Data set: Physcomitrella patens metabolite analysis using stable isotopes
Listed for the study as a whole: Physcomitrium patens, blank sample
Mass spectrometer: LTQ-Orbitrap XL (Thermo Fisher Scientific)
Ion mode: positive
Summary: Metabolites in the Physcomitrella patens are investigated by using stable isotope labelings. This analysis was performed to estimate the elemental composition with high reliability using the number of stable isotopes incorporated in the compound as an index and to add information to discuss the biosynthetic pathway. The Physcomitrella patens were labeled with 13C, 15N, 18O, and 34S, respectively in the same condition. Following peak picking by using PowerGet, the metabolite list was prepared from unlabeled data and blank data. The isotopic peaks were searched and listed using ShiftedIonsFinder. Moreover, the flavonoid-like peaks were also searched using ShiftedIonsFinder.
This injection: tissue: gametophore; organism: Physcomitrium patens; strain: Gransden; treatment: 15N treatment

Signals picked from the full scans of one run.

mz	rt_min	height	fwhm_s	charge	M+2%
307.141	5.44	1.6e5	7	-	-
788.627	5.44	1.5e5	7	-	-
190.912	5.47	4.8e5	13	-	-
345.097	5.47	2.3e5	8	-	-
421.009	5.47	1.8e5	7	-	-
168.930	5.47	1.7e5	24	-	-
383.053	5.47	1.5e5	8	-	-
632.659	5.50	1.1e6	5	-	-
716.621	5.50	7.7e5	10	-	-
800.582	5.50	6.1e5	7	-	-
550.696	5.50	5.8e5	9	-	-
634.657	5.50	5.6e5	5	-	-
802.580	5.50	4.2e5	5	-	-
532.724	5.50	2.5e5	5	-	-
418.731	5.50	2.1e5	9	-	-
616.685	5.50	2.0e5	7	-	-
720.606	5.50	1.8e5	8	-	-
636.641	5.50	1.7e5	12	-	-
804.569	5.50	1.5e5	8	-	-
382.773	5.52	8.3e5	10	-	-
554.663	5.52	7.6e5	7	-	-
466.734	5.52	6.9e5	10	-	-
684.630	5.52	5.1e5	7	-	-
638.625	5.52	4.3e5	7	-	-
364.801	5.52	2.8e5	9	-	-
280.839	5.52	2.4e5	10	-	-
640.624	5.52	2.1e5	7	-	-
942.481	5.52	1.6e5	7	-	-
298.811	5.55	1.0e6	10	-	-
350.783	5.55	9.3e5	7	-	-
176.894	5.55	8.8e5	9	-	-
434.744	5.55	8.8e5	7	-	-
606.635	5.55	8.6e5	7	-	-
486.716	5.55	7.2e5	7	-	-
600.669	5.55	7.1e5	7	-	-
312.827	5.55	6.4e5	7	-	-
518.706	5.55	6.1e5	7	-	-
652.640	5.55	5.9e5	7	-	-
570.677	5.55	5.8e5	7	-	-
470.702	5.55	5.6e5	7	-	-
